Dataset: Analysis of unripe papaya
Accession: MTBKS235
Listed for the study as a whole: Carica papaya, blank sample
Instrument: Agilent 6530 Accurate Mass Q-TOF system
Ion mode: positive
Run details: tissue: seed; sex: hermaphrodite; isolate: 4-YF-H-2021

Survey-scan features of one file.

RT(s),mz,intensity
2110,115.082,1.4e3
2111,205.085,1.5e3
2111,205.138,1.2e3
2111,721.501,1.3e3
2111,336.307,1.2e3
2112,450.352,2.9e3
2112,230.244,1.7e3
2112,405.297,1.3e3
2112,477.363,2.0e3
2113,275.161,1.2e3
2113,457.270,1.5e3
2114,392.288,1.3e3
2114,441.300,2.3e3
2115,158.151,1.3e3
2115,244.188,1.2e3
2115,117.090,1.2e3
2116,427.369,1.6e3
2117,438.370,1.9e3
2117,172.097,1.8e3
2117,493.347,2.0e3
2117,366.404,1.8e3
2119,452.320,1.6e3
2120,458.289,1.7e3
2120,150.025,2.4e3
2120,101.070,2.2e3
2120,443.284,2.2e3
2120,484.382,1.3e3
2121,442.271,2.3e3
2121,471.328,1.4e3
2121,296.125,2.6e3
2121,233.114,1.6e3
2122,427.310,1.3e3
2122,59.059,2.9e3
2123,394.347,1.4e3
2124,442.276,1.3e3
2124,328.256,1.4e3
2124,438.368,1.3e3
2124,441.306,1.3e3
2124,172.095,2.0e3
2124,405.280,1.3e3
2125,503.409,1.4e3
2126,452.318,1.7e3
2127,103.954,1.4e3
2127,494.347,1.3e3
2127,509.319,2.4e3
2127,261.108,1.4e3
2128,758.214,3.2e3
2128,427.370,1.7e3
2128,452.322,1.6e3
2129,244.189,1.4e3
2130,516.418,1.3e3
2130,350.319,1.2e3
2131,449.331,1.3e3
2131,668.617,1.2e3
2131,493.347,3.1e3
2132,427.308,1.4e3
2132,261.106,1.3e3
2132,759.215,2.4e3
2132,291.191,1.3e3
2132,626.495,1.4e3
2133,312.358,2.1e3
2133,503.408,2.3e3
2133,321.202,3.6e3
2133,130.049,1.6e3
2133,228.194,2.9e3
2133,529.414,1.6e3
2134,449.325,1.2e3
2134,122.095,1.2e3
2134,528.405,1.2e3
2134,626.488,1.2e3
2136,477.361,2.0e3
2136,328.259,1.3e3
2136,452.332,1.6e3
2136,441.301,2.0e3
2137,760.213,2.2e3
2137,456.285,1.9e3
2137,449.330,1.3e3
2137,275.164,1.2e3
2137,115.083,1.4e3
2137,144.980,1.4e3
2137,455.339,1.3e3
2137,761.212,1.3e3
2138,833.233,1.4e3
2138,832.232,1.3e3
2138,161.058,3.5e3
2138,130.157,1.6e3
2140,664.451,2.9e3
2140,180.072,1.6e3
2140,172.096,2.3e3
2140,668.610,1.9e3
2141,522.591,1.4e3
2141,341.394,1.6e3
2141,392.285,1.6e3
2141,275.161,2.0e3
2141,180.074,1.2e3
2142,726.606,1.7e3
2142,700.581,1.4e3
2143,728.595,2.3e3
2143,691.522,1.8e3
2143,668.613,1.8e3
2143,707.498,1.7e3
2143,686.566,3.5e3
2144,604.405,1.4e3
2144,457.279,1.3e3
2144,239.234,1.3e3
2145,721.500,1.5e3
2145,414.426,1.9e3
2146,348.307,3.8e3
2147,493.347,2.1e3
2148,314.276,1.7e3
2148,371.430,1.6e3
2149,563.545,2.8e3
2149,265.250,1.4e3
2149,700.574,1.2e3
2150,292.197,1.9e3
2150,728.600,1.7e3
2150,180.072,1.5e3
2150,226.178,1.3e3
2150,564.548,1.3e3
2151,341.392,1.4e3
2151,172.131,3.0e3
2152,244.188,1.4e3
2152,421.318,3.5e3
2153,341.394,1.3e3
2153,275.161,2.1e3
2153,403.230,1.7e3
2153,114.089,1.4e3
2154,668.611,1.4e3
2154,493.353,1.5e3
2155,278.209,2.2e3
2155,628.498,1.2e3
2155,616.469,1.2e3
2155,281.245,1.7e3
2155,452.330,1.4e3
2156,477.363,2.3e3
2157,338.266,2.2e3
2157,493.349,1.6e3
2157,419.473,2.4e3
2157,205.084,1.3e3
2157,59.059,2.5e3
2158,155.150,1.5e3
2158,279.157,3.8e3
2158,760.567,1.3e3
2158,292.200,1.6e3
2158,528.405,1.2e3
2158,449.331,1.2e3
2159,341.393,1.3e3
2159,172.095,2.2e3
2159,369.578,1.2e3
2159,516.418,1.2e3
2160,444.387,1.4e3
2160,103.955,1.2e3
2160,317.265,1.5e3
2160,427.307,1.5e3
2160,626.493,2.0e3
2161,427.369,2.3e3
2161,130.049,1.9e3
2161,317.269,1.4e3
2161,449.328,1.3e3
2161,117.090,1.2e3
2162,584.469,1.3e3
2163,114.090,1.3e3
2163,158.080,1.2e3
2163,502.405,1.3e3
2163,193.141,1.2e3
2163,832.231,1.8e3
2163,716.550,1.3e3
2164,450.351,1.2e3
2164,759.215,3.0e3
2165,502.405,1.3e3
2166,172.128,1.3e3
2166,452.319,1.5e3
2166,419.471,1.5e3
2166,427.307,1.3e3
2167,405.296,1.3e3
2168,368.574,2.8e3
2168,496.416,2.4e3
2168,493.352,1.4e3
2168,540.442,1.8e3
2168,453.389,1.2e3
2169,230.245,1.3e3
2170,758.214,3.8e3
2170,312.358,1.6e3
2170,761.213,1.4e3
2170,403.232,1.4e3
2170,341.395,1.3e3
2171,427.371,2.5e3
2171,419.469,1.7e3
2171,616.460,1.6e3
2171,673.515,1.2e3
2171,205.086,1.2e3
2172,403.230,1.6e3
2172,392.286,2.1e3
2172,672.521,1.9e3
2173,405.292,1.3e3
2173,664.463,1.6e3
2173,779.623,1.6e3
2173,229.140,1.6e3
2174,357.295,2.1e3
2174,638.602,1.5e3
2174,172.097,2.3e3
2174,244.188,1.7e3
2174,449.328,1.4e3
2174,449.335,1.3e3
2175,421.319,2.1e3
2176,444.390,1.5e3
2176,354.333,2.7e3
2176,130.049,2.1e3
2176,412.383,1.4e3
2177,444.383,1.3e3
2177,144.980,1.3e3
2177,628.495,2.3e3
2177,453.386,1.7e3
2178,193.144,1.4e3
2179,444.390,1.3e3
2179,151.096,1.3e3
2181,107.070,1.7e3
2181,389.265,1.3e3
2181,427.368,2.0e3
2181,444.383,1.5e3
2181,122.094,1.5e3
2182,291.194,2.2e3
2182,244.187,1.5e3
2182,449.329,1.4e3
2182,450.350,1.3e3
2182,338.330,1.2e3
2182,629.472,1.2e3
2182,584.469,2.3e3
2182,205.085,1.3e3
2183,427.376,1.9e3
2183,433.325,1.2e3
2183,408.363,3.1e3
2184,760.213,2.4e3
2184,312.359,1.5e3
2185,663.445,1.9e3
2186,368.572,1.6e3
2186,244.189,1.5e3
2187,155.150,1.3e3
2187,207.158,1.2e3
2187,616.459,1.3e3
2187,427.372,2.0e3
2187,372.098,1.9e3
2187,304.294,1.3e3
2188,371.098,3.9e3
2188,450.351,1.6e3
2188,364.338,3.0e3
2188,493.375,1.3e3
2188,373.095,1.2e3
2188,427.368,2.1e3
2189,117.091,1.3e3
2189,172.097,1.6e3
2190,496.419,1.3e3
2190,540.442,3.1e3
2191,408.359,1.4e3
2191,244.187,1.7e3
2192,493.382,1.5e3
2193,435.342,3.0e3
2193,130.049,1.5e3
2193,440.354,1.2e3
2194,484.378,1.2e3
2194,466.380,1.2e3
2194,207.161,1.2e3
2194,496.416,3.8e3
2194,163.130,3.2e3
2194,403.229,1.3e3
2194,419.471,1.2e3
2194,453.373,2.7e3
2194,449.329,1.5e3
2194,230.245,1.3e3
2195,497.419,1.2e3
2196,193.143,1.3e3
2196,433.325,1.3e3
2196,453.380,2.9e3
2198,207.157,1.2e3
2199,214.178,1.5e3
2199,370.425,1.4e3
2199,193.145,1.2e3
2199,431.373,1.4e3
2199,486.387,2.1e3
2199,408.304,1.9e3
2199,663.457,1.5e3
2200,198.183,2.6e3
2200,424.278,2.0e3
2200,312.359,1.4e3
2200,59.059,2.5e3
2200,427.372,2.4e3
2200,430.360,1.4e3
2200,209.156,2.7e3
2200,418.366,2.0e3
2200,191.142,1.8e3
2200,229.196,1.9e3
2200,377.227,1.8e3
2201,224.165,1.2e3
2202,433.326,1.4e3
2202,282.218,3.4e3
2203,427.366,2.0e3
2203,450.348,1.3e3
2203,418.362,1.2e3
2203,409.364,1.6e3
2204,433.197,1.2e3
2204,392.285,2.2e3
2204,130.157,1.6e3
2205,114.090,1.5e3
2206,347.310,1.8e3
2206,434.188,2.3e3
2207,427.371,2.3e3
2207,433.192,1.7e3
2208,291.192,2.0e3
2208,320.312,1.4e3
2208,433.326,1.7e3
2208,419.468,1.2e3
2209,312.356,1.2e3
2209,303.287,1.2e3
2209,427.365,2.3e3
2210,663.450,1.4e3
2210,346.292,1.8e3
2210,471.338,1.2e3
2211,427.371,2.5e3
2211,256.227,1.3e3
2211,452.366,2.4e3
2212,435.342,2.3e3
2212,449.330,1.3e3
2212,466.383,1.3e3
2212,193.142,1.2e3
2212,392.284,2.2e3
2212,130.049,1.6e3
2213,471.328,1.3e3
2213,417.350,3.4e3
2213,415.338,2.3e3
2213,457.321,1.5e3
2213,433.336,2.5e3
2213,449.323,1.2e3
2214,291.193,1.6e3
2214,312.358,1.6e3
2214,450.370,3.3e3
2215,227.178,2.7e3
2215,455.332,2.3e3
2217,364.337,1.5e3
2217,687.192,1.5e3
2217,122.095,1.3e3
2217,431.373,1.5e3
2218,445.379,3.2e3
2218,427.366,2.1e3
2218,191.142,1.6e3
2218,772.639,1.2e3
2218,424.278,2.2e3
2218,211.168,1.3e3
2218,214.179,1.4e3
2219,208.167,3.7e3
2219,193.150,1.7e3
2219,430.360,1.9e3
2219,198.183,3.5e3
2219,408.305,2.2e3
2219,771.638,1.7e3
2219,399.237,1.5e3
2219,209.155,2.3e3
2219,486.387,1.7e3
2219,214.177,1.6e3
2219,431.376,1.5e3
2220,171.147,2.8e3
2220,101.070,1.4e3
2220,403.230,1.3e3
2220,396.451,3.7e3
2221,449.327,1.2e3
2221,452.366,1.7e3
2222,397.455,1.4e3
2222,427.371,2.3e3
2224,396.330,1.2e3
2224,163.132,3.3e3
2224,427.367,2.3e3
2224,430.363,1.2e3
2224,440.355,1.2e3
2225,172.096,2.3e3
2227,279.156,3.0e3
2227,392.285,2.4e3
2227,659.407,1.2e3
2228,427.372,2.8e3
2228,396.336,1.5e3
2228,516.421,1.4e3
2228,740.628,1.2e3
2228,399.232,1.5e3
2228,130.049,1.9e3
2229,172.096,2.6e3
2229,414.352,1.5e3
2231,489.393,1.9e3
2231,291.193,2.1e3
2231,663.453,1.3e3
2232,279.159,3.4e3
2232,726.615,1.5e3
2232,824.509,1.4e3
2232,245.190,1.4e3
2233,172.099,2.3e3
2233,158.081,1.2e3
2234,338.339,1.4e3
2234,490.410,1.3e3
2234,205.081,1.2e3
2234,656.516,2.6e3
2234,227.179,1.9e3
2235,656.508,2.7e3
2235,428.371,1.2e3
